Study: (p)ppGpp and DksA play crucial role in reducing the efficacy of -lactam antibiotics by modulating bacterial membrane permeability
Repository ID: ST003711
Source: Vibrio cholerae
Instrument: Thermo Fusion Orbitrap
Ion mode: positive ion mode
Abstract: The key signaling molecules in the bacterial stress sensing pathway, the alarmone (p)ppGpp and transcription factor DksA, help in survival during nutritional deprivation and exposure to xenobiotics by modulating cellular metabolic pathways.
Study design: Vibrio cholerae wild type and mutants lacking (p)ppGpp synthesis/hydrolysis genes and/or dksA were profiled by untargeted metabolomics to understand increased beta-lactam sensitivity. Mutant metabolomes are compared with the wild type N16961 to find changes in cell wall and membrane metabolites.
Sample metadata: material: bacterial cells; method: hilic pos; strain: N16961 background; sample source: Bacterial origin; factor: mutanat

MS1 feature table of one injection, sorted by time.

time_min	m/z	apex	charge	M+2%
2.86	868.522	8.6e3	-	-
2.86	844.635	8.6e3	-	-
2.86	855.577	8.2e3	-	-
2.86	442.257	7.6e3	-	-
2.86	170.854	6.9e3	-	-
2.86	398.644	6.9e3	-	-
2.86	347.736	6.8e3	-	-
2.86	402.938	6.4e3	-	-
2.86	204.028	6.3e3	-	-
2.86	869.484	6.0e3	-	-
2.86	324.711	5.8e3	-	-
2.89	377.146	6.4e4	-	-
2.89	260.761	5.2e4	-	-
2.89	336.691	4.9e4	-	-
2.89	199.180	3.7e4	-	-
2.89	334.693	3.3e4	-	-
2.89	320.717	3.1e4	-	-
2.89	326.148	2.9e4	-	-
2.89	244.787	2.4e4	-	-
2.89	394.649	2.1e4	-	-
2.89	322.714	2.0e4	-	-
2.89	267.134	1.8e4	-	-
2.89	484.556	1.4e4	-	-
2.89	340.685	1.1e4	-	-
2.89	408.626	1.1e4	-	-
2.89	379.198	1.0e4	-	-
2.89	134.027	9.4e3	-	-
2.89	847.593	9.4e3	-	-
2.89	884.497	8.7e3	-	-
2.89	488.550	8.4e3	-	-
2.89	72.081	8.3e3	-	-
2.89	304.743	8.0e3	-	-
2.89	345.739	7.2e3	-	-
2.89	98.097	6.9e3	-	-
2.89	437.642	6.3e3	-	-
2.89	98.060	5.6e3	-	-
2.89	262.180	5.5e3	-	-
2.92	505.348	3.8e4	-	-
2.92	221.671	2.3e4	-	-
2.92	537.166	6.2e3	-	-
